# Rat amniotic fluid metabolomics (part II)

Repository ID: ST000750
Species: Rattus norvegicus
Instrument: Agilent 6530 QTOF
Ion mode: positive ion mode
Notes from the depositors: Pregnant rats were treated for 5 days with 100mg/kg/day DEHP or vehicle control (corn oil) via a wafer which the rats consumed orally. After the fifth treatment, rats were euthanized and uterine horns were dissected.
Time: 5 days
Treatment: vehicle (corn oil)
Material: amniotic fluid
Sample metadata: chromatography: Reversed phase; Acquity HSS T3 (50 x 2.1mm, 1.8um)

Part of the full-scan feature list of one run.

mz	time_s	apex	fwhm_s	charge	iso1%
116.028	655	2.4e3	278	-	-
173.979	659	1.9e3	41	-	-
145.955	663	1.9e3	67	-	-
209.097	664	3.0e3	5	-	-
195.100	666	3.6e3	4	-	-
237.112	666	2.0e3	6	-	-
195.103	667	3.4e3	5	-	-
227.127	667	4.5e3	8	-	-
249.110	668	6.3e3	6	1	14
249.112	668	6.0e3	4	1	13
163.039	669	5.0e3	5	-	-
170.990	673	1.9e3	19	-	-
173.979	675	1.9e3	7	-	-
186.995	678	2.4e3	4	-	-
229.141	680	5.2e3	5	-	-
144.983	680	2.2e3	4	-	-
136.039	681	2.1e3	12	-	-
136.039	686	2.0e3	4	-	-
145.955	690	2.2e3	12	-	-
170.991	692	2.2e3	14	-	-
310.202	693	3.9e3	5	-	-
588.409	693	3.1e3	6	-	-
333.145	695	2.1e3	6	-	-
186.990	697	2.2e3	3	-	-
173.978	697	2.0e3	42	-	-
213.066	700	6.6e3	6	-	-
191.085	700	3.0e3	6	-	-
277.049	702	3.0e3	5	-	-
170.990	704	2.3e3	12	-	-
143.033	708	2.8e3	75	-	-
222.958	714	2.2e3	5	-	-
361.140	714	3.8e3	5	-	-
184.992	716	5.0e3	116	-	-
151.037	716	2.4e3	57	-	-
195.109	716	2.2e3	2	-	-
227.127	718	2.7e3	8	-	-
170.990	720	2.1e3	22	-	-
168.016	727	1.9e3	235	-	-
293.137	730	4.2e3	5	1	15
355.128	730	2.0e3	5	-	-
184.991	731	5.2e3	27	-	-
140.989	731	1.9e3	7	-	-
290.142	735	3.6e3	6	-	-
241.205	736	2.6e3	5	2	26
186.992	737	2.5e3	39	-	-
184.989	740	5.1e3	6	-	-
139.966	743	2.5e3	101	-	-
173.978	745	2.3e3	3	-	-
140.988	750	2.3e3	7	-	-
254.172	755	2.0e3	7	-	-
222.145	755	1.9e3	4	-	-
222.960	755	2.4e3	82	-	-
140.988	760	2.2e3	3	-	-
136.040	760	2.0e3	24	-	-
144.984	762	2.5e3	86	-	-
186.991	763	2.7e3	53	-	-
149.003	767	2.5e3	306	-	-
173.977	767	2.1e3	51	-	-
317.188	769	3.7e3	5	1	23
143.033	769	2.8e3	81	-	-
923.013	784	2.0e3	309	-	-
166.087	789	2.3e3	8	-	-
173.976	789	2.0e3	10	-	-
144.985	789	2.3e3	22	-	-
136.038	791	2.0e3	6	-	-
203.104	792	2.2e3	6	-	-
151.036	795	2.6e3	142	-	-
140.988	795	2.4e3	11	-	-
173.978	798	1.9e3	4	-	-
186.994	801	2.5e3	4	-	-
186.991	803	2.9e3	34	-	-
222.958	803	2.2e3	6	-	-
136.041	806	1.9e3	23	-	-
222.960	808	2.9e3	87	-	-
214.090	811	2.3e3	5	-	-
200.025	811	2.2e3	148	-	-
347.161	812	4.8e3	6	-	-
236.072	812	6.7e3	5	-	-
140.992	815	2.2e3	7	-	-
173.976	819	2.1e3	16	-	-
149.003	820	2.0e3	4	-	-
140.989	820	2.5e3	5	-	-
129.028	822	2.0e3	4	-	-
170.989	824	2.3e3	43	-	-
173.979	824	1.9e3	5	-	-
225.112	825	1.2e4	5	1	13
185.117	825	4.3e3	5	-	-
149.004	829	2.2e3	77	-	-
214.918	832	2.1e3	113	-	-
173.975	832	1.9e3	6	-	-
289.083	833	1.9e3	5	-	-
136.041	834	2.2e3	39	-	-
347.162	839	4.1e3	5	-	-
170.991	839	2.0e3	15	-	-
140.993	840	2.6e3	13	-	-
271.152	841	2.2e3	9	-	-
143.032	842	2.8e3	63	-	-
315.135	843	2.2e3	8	1	24
139.967	846	2.7e3	109	-	-
173.977	846	2.3e3	25	-	-
155.107	850	3.7e3	6	-	-
187.133	851	3.0e3	6	-	-
170.988	853	1.9e3	4	-	-
136.039	853	2.1e3	4	-	-
345.207	854	6.2e3	5	1	31
367.190	854	3.6e3	4	1	18
143.035	856	2.0e3	4	-	-
170.988	859	2.0e3	7	-	-
140.992	859	2.4e3	5	-	-
140.987	860	2.4e3	10	-	-
173.977	860	2.1e3	9	-	-
115.960	861	2.1e3	5	-	-
213.146	865	6.1e3	6	-	-
140.993	865	2.4e3	4	-	-
371.185	866	2.1e3	6	-	-
170.988	869	2.2e3	6	-	-
173.975	871	2.1e3	6	-	-
254.172	871	2.1e3	7	-	-
178.563	872	2.4e3	5	-	-
317.137	873	9.7e3	5	1	19
277.145	873	7.8e3	5	1	18
129.027	873	2.2e3	34	-	-
261.111	874	9.9e3	6	-	-
170.991	875	1.9e3	16	-	-
115.112	877	2.8e3	7	-	-
168.016	878	2.1e3	71	-	-
227.165	878	2.0e3	5	-	-
275.118	878	2.6e3	8	-	-
191.164	879	4.6e3	7	-	-
136.040	879	2.1e3	17	-	-
59.051	880	3.5e3	6	-	-
214.919	880	1.9e3	17	-	-
140.993	880	2.5e3	10	-	-
151.038	881	2.2e3	8	-	-
251.163	882	3.3e3	5	1	22
216.196	882	1.0e4	5	1	19
139.967	882	2.8e3	24	-	-
173.164	883	2.7e3	6	-	-
151.036	883	2.3e3	129	-	-
129.026	888	2.3e3	22	-	-
136.039	892	2.1e3	9	-	-
324.226	894	2.8e3	7	1	34
277.143	895	4.2e3	14	-	-
168.016	896	2.0e3	56	-	-
145.954	896	2.6e3	4	-	-
265.144	897	2.4e3	6	-	-
186.990	897	3.1e3	91	-	-
173.977	897	2.1e3	34	-	-
140.987	899	2.6e3	7	-	-
249.114	899	2.3e3	4	-	-
177.056	901	3.4e3	6	-	-
222.961	901	2.3e3	34	-	-
139.967	903	2.7e3	19	-	-
347.186	903	2.8e3	6	1	27
297.168	905	2.8e3	8	-	-
261.085	906	2.3e3	5	-	-
151.557	906	4.0e3	5	2	34
307.086	906	3.8e3	6	-	-
302.107	906	3.6e3	5	1	20
205.016	906	3.6e3	6	-	-
279.203	907	2.3e3	4	-	-
57.071	907	2.8e3	7	-	-
140.988	910	2.6e3	5	-	-
136.041	910	2.3e3	25	-	-
233.116	911	4.0e3	4	1	15
331.119	911	2.1e3	5	-	-
140.962	914	2.1e3	4	-	-
254.173	916	3.9e3	6	-	-
255.162	916	2.7e3	9	-	-
255.159	917	3.0e3	8	-	-
149.004	919	2.0e3	126	-	-
301.142	921	1.1e4	5	1	19
277.144	921	5.9e3	6	-	-
165.091	921	5.5e3	5	-	-
278.150	921	5.4e3	5	-	-
179.570	921	3.8e3	5	2	30
279.160	921	1.0e4	5	1	22
261.147	921	2.7e3	5	-	-
300.132	921	2.7e3	6	-	-
299.130	921	2.6e3	6	-	-
170.989	924	2.0e3	20	-	-
139.967	927	2.7e3	29	-	-
251.162	927	2.2e3	3	1	27
347.222	927	7.0e3	5	1	25
369.205	928	8.9e3	5	1	24
139.969	928	2.2e3	9	-	-
315.135	929	2.9e3	5	-	-
129.027	929	2.3e3	23	-	-
299.126	931	8.1e3	4	1	21
140.994	931	2.7e3	5	-	-
299.129	931	8.2e3	6	1	21
265.177	932	3.8e3	9	-	-
136.041	932	2.0e3	19	-	-
273.110	933	2.5e3	4	-	-
144.984	935	3.0e3	156	-	-
156.993	937	2.0e3	7	-	-
337.114	938	2.2e3	7	-	-
140.990	939	2.6e3	10	-	-
315.135	939	3.9e3	6	-	-
140.994	939	2.7e3	7	-	-
129.028	939	2.3e3	6	-	-
214.918	940	2.4e3	93	-	-
480.278	941	2.9e3	8	1	29
140.962	941	2.1e3	7	-	-
132.003	943	4.8e3	682	-	-
143.032	943	3.2e3	100	-	-
140.988	943	2.8e3	3	-	-
156.990	946	2.0e3	18	-	-
247.131	947	2.6e3	5	-	-
222.960	947	2.6e3	24	-	-
237.147	948	1.9e3	7	-	-
129.027	948	2.4e3	11	-	-
136.044	949	1.9e3	5	-	-
170.988	950	2.0e3	5	-	-
142.067	950	2.0e3	7	-	-
141.572	951	2.9e3	5	-	-
282.140	951	2.8e3	5	-	-
162.086	951	2.1e3	5	-	-
140.068	952	2.4e3	32	-	-
245.115	953	1.1e4	5	1	19
168.016	953	2.5e3	105	-	-
136.039	953	2.0e3	7	-	-
223.134	954	4.8e3	6	-	-
277.143	956	2.4e3	5	1	17
255.159	956	1.9e3	14	-	-
136.044	957	2.2e3	3	-	-
225.148	958	2.5e3	10	-	-
247.131	958	6.0e3	6	1	15
140.994	958	3.2e3	11	-	-
140.962	961	2.1e3	11	-	-
129.028	961	2.2e3	6	-	-
136.040	963	2.2e3	20	-	-
140.988	964	2.8e3	5	-	-
173.976	964	2.2e3	26	-	-
265.177	965	2.2e3	5	-	-
129.026	969	2.5e3	13	-	-
161.096	969	8.6e3	6	2	16
312.149	969	7.6e3	5	1	22
140.583	969	2.8e3	7	-	-
268.189	970	7.5e3	7	1	21
133.575	970	4.1e3	6	-	-
211.168	970	3.5e3	7	-	-
193.158	970	3.3e3	6	-	-
477.368	970	3.3e3	6	1	27
298.181	970	2.6e3	8	-	-
154.088	971	2.5e3	6	2	29
175.148	971	2.5e3	5	-	-
266.154	971	3.0e3	9	-	-
183.080	971	2.5e3	8	-	-
173.977	975	2.0e3	5	-	-
156.990	978	1.9e3	10	-	-
222.960	980	2.4e3	98	-	-
158.154	981	2.7e3	5	-	-
129.025	982	2.5e3	12	-	-
140.993	983	2.9e3	6	-	-
140.989	988	2.9e3	4	-	-
156.990	989	2.0e3	3	-	-
409.163	989	9.4e3	5	-	-
387.183	989	1.9e3	5	-	-
140.963	991	2.1e3	5	-	-
97.970	992	5.5e3	495	-	-
289.178	992	3.6e3	5	1	22
224.098	994	4.2e3	5	-	-
129.024	995	2.8e3	6	-	-
271.091	995	2.2e3	5	-	-
235.136	996	2.1e3	3	-	-
140.993	996	3.0e3	8	-	-
143.030	996	2.9e3	6	-	-
173.975	998	2.1e3	24	-	-
156.994	998	2.0e3	12	-	-
255.157	1000	2.0e3	7	-	-
156.992	1001	2.2e3	62	-	-
275.163	1001	5.1e3	5	1	16
343.154	1002	3.4e3	6	-	-
257.115	1005	5.7e3	8	1	19
257.117	1005	5.4e3	4	1	20
299.162	1005	2.7e3	6	-	-
151.036	1006	2.2e3	13	-	-
173.977	1006	2.0e3	7	-	-
144.984	1008	2.9e3	70	-	-
168.985	1009	4.0e3	307	-	-
142.967	1011	6.5e3	643	-	-
273.146	1012	7.7e3	5	1	20
233.155	1012	2.9e3	5	-	-
129.027	1012	2.8e3	39	-	-
182.985	1013	9.1e3	699	-	-
246.153	1013	8.4e3	7	1	18
247.153	1013	2.2e3	6	-	-
136.044	1013	2.1e3	8	-	-
152.948	1013	1.9e3	70	-	-
245.151	1015	5.2e3	5	-	-
223.166	1015	1.9e3	5	-	-
139.967	1015	2.8e3	79	-	-
173.976	1016	2.0e3	22	-	-
140.993	1017	3.6e3	19	-	-
348.990	1017	3.2e3	8	1	14
257.171	1020	2.2e3	5	-	-
391.210	1022	2.7e3	6	-	-
251.136	1022	2.4e3	7	-	-
273.111	1023	1.1e4	5	1	17
259.095	1024	3.5e3	5	1	17
140.994	1025	3.2e3	11	-	-
249.112	1027	5.2e3	4	1	16
207.135	1027	2.2e3	7	-	-
271.188	1029	1.9e3	11	-	-
129.026	1029	2.9e3	6	-	-
302.270	1030	2.8e3	6	-	-
151.037	1030	2.4e3	40	-	-
371.184	1031	2.9e3	5	1	29
143.033	1032	2.3e3	4	-	-
227.162	1033	2.0e3	9	-	-
129.025	1035	2.9e3	6	-	-
269.297	1036	3.2e3	5	-	-
826.076	1037	2.8e3	5	3	166
271.167	1038	4.0e3	5	-	-
173.974	1038	2.2e3	47	-	-
282.204	1039	3.5e3	7	-	-
239.167	1039	2.0e3	6	-	-
230.248	1039	8.3e3	5	1	16
195.584	1039	6.1e3	5	-	-
349.135	1039	2.0e3	5	-	-
398.242	1040	9.4e3	5	1	23
136.049	1040	2.0e3	6	-	-
335.117	1040	1.9e3	5	-	-
233.154	1040	5.0e3	5	1	25
156.569	1040	2.3e3	5	-	-
376.260	1040	2.0e3	5	1	29
195.103	1043	9.4e3	6	-	-
158.052	1043	4.6e3	6	2	21
149.061	1043	2.6e3	6	-	-
136.043	1045	2.0e3	16	-	-
127.985	1045	5.2e3	317	-	-
277.178	1046	2.9e3	8	-	-
153.573	1046	1.0e4	5	2	20
249.147	1046	9.4e3	4	-	-
227.164	1046	4.2e3	5	-	-
209.153	1046	3.0e3	5	-	-
290.270	1047	1.1e4	6	1	23
311.117	1047	3.0e3	5	1	21
174.085	1047	2.6e3	5	2	17
154.075	1048	1.9e3	6	-	-
140.993	1048	3.5e3	13	-	-
274.275	1048	2.8e3	6	-	-
140.962	1048	2.3e3	8	-	-
255.158	1049	2.1e3	16	-	-
186.222	1050	2.8e3	5	1	23
195.108	1050	2.2e3	6	-	-
144.984	1050	3.0e3	53	-	-
334.299	1051	2.0e3	5	-	-
136.039	1052	2.1e3	4	-	-
151.036	1053	2.2e3	5	-	-
194.148	1054	7.7e3	5	-	-
264.195	1055	2.6e3	5	-	-
249.180	1055	2.4e3	4	-	-
140.962	1055	2.2e3	4	-	-
264.193	1056	2.6e3	8	-	-
296.220	1057	4.6e3	7	1	25
209.154	1057	1.9e3	4	-	-
373.235	1058	2.3e3	5	-	-
333.240	1059	4.4e3	4	-	-
140.990	1060	3.9e3	4	-	-
187.586	1061	2.7e3	5	2	29
295.192	1061	8.4e3	5	-	-
317.173	1061	5.6e3	5	1	26
273.182	1061	4.4e3	5	1	27
200.025	1061	3.1e3	330	-	-
269.173	1062	5.0e3	6	-	-
279.100	1062	2.3e3	4	-	-
140.994	1062	3.6e3	10	-	-
237.149	1062	2.9e3	3	-	-
156.991	1062	2.2e3	38	-	-
168.016	1063	2.3e3	36	-	-
143.031	1064	2.8e3	82	-	-
266.209	1064	2.3e3	5	-	-
136.042	1064	2.1e3	8	-	-
96.962	1067	4.6e3	625	-	-
207.137	1068	2.4e3	7	1	25
132.104	1068	2.3e3	5	-	-
139.970	1070	2.0e3	3	-	-
221.151	1070	3.0e3	6	-	-
139.967	1071	2.5e3	10	-	-
519.330	1073	1.1e4	5	1	33
409.259	1073	4.3e3	5	1	23
479.337	1073	4.1e3	5	1	32
581.301	1073	2.6e3	5	1	37
151.037	1073	2.3e3	44	-	-
253.172	1074	1.9e3	11	-	-
245.116	1076	7.1e3	5	1	16
280.189	1078	5.5e3	5	1	28
235.168	1078	5.4e3	5	-	-
144.982	1078	2.6e3	3	-	-
168.024	1079	2.6e3	3	-	-
111.117	1079	2.0e3	5	-	-
301.133	1079	4.1e3	3	-	-
129.027	1079	3.2e3	61	-	-
129.126	1079	2.1e3	7	-	-
194.118	1082	3.7e3	135	-	-
140.962	1085	2.8e3	4	-	-
168.018	1087	2.3e3	7	-	-
123.004	1088	5.1e3	563	-	-
